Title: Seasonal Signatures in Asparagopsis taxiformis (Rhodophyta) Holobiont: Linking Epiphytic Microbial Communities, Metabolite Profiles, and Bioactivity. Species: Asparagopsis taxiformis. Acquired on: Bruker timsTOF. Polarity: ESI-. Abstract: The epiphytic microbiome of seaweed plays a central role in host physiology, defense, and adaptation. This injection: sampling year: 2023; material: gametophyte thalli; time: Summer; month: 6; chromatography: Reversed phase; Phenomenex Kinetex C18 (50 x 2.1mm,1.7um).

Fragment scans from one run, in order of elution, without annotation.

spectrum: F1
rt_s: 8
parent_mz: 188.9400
msms:
  126.9051: 100

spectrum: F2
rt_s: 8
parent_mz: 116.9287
msms:
  116.9268: 100

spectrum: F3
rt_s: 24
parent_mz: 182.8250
msms:
  182.8237: 100

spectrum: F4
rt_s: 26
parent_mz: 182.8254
msms:
  100.9262: 26
  136.9249: 58
  138.9234: 55
  180.8423: 100
  182.8258: 28

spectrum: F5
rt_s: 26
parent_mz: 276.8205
msms:
  160.8448: 100

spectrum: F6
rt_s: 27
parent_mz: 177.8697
msms:
  160.8422: 100

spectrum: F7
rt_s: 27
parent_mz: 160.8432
msms:
  160.8437: 100

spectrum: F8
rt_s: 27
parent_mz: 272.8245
msms:
  158.8442: 100
  175.8705: 78

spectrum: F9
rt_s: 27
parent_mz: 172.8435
msms:
  128.8950: 74
  172.8432: 100

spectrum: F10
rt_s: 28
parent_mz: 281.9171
msms:
  199.9941: 100

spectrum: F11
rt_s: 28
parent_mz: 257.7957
msms:
  104.9172: 100
  176.9044: 80

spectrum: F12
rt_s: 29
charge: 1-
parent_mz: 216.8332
msms:
  172.8432: 100
  174.8411: 9

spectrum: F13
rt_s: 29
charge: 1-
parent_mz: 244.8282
msms:
  172.8429: 100
  174.8410: 11

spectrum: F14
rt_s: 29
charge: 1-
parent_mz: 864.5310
msms:
  472.7248: 70
  474.7214: 100
  567.6897: 80
  569.6853: 91
  571.6623: 73
  572.6436: 84

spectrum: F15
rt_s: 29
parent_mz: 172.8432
msms:
  105.4953: 3
  128.8934: 78
  130.4973: 2
  163.1493: 2
  172.8432: 100

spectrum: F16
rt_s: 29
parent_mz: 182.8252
msms:
  182.8261: 100

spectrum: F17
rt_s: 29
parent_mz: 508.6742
msms:
  138.9214: 10
  242.8290: 22
  244.8274: 100
  246.8283: 11
  248.7533: 13
  260.8405: 18
  262.8381: 46
  337.1081: 12

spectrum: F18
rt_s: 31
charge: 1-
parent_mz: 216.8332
msms:
  172.8433: 100
  174.8412: 9

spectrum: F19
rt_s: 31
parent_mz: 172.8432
msms:
  127.9002: 3
  128.8935: 47
  159.8355: 4
  172.8437: 100

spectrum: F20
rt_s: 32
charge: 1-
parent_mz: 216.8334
msms:
  172.8432: 100
  174.8410: 7

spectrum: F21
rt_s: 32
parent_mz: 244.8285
msms:
  126.9057: 11
  165.9792: 6
  170.8458: 50
  172.8432: 100
  173.4281: 5
  174.8404: 41

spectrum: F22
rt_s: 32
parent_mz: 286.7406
msms:
  126.9060: 6
  286.7407: 100

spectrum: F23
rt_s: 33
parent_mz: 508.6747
msms:
  126.9058: 21
  182.8263: 21
  244.8305: 100
  262.8391: 25

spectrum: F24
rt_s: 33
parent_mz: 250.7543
msms:
  206.0414: 49
  232.9084: 50
  250.7553: 100

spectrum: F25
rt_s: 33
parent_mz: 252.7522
msms:
  172.8388: 83
  250.7561: 95
  250.8385: 100
  252.7550: 90

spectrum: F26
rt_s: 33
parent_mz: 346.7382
msms:
  118.9137: 14
  126.9054: 49
  142.9142: 15
  180.8264: 12
  182.8250: 20
  184.8199: 11
  186.9048: 17
  188.9033: 24
  237.8263: 14
  239.8258: 21
  244.8273: 16
  246.8256: 15
  262.8387: 90
  264.8372: 80
  265.8221: 55
  267.8211: 100
  269.8183: 23
  346.7374: 37

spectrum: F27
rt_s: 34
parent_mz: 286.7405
msms:
  286.7410: 100

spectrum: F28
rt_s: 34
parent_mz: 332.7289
msms:
  126.9047: 100
  332.7294: 21

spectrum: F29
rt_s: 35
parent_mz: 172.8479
msms:
  128.8935: 100

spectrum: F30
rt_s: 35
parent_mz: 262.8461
msms:
  126.9058: 100
  172.8430: 17
  186.0408: 10
  218.8318: 18
  220.8232: 11
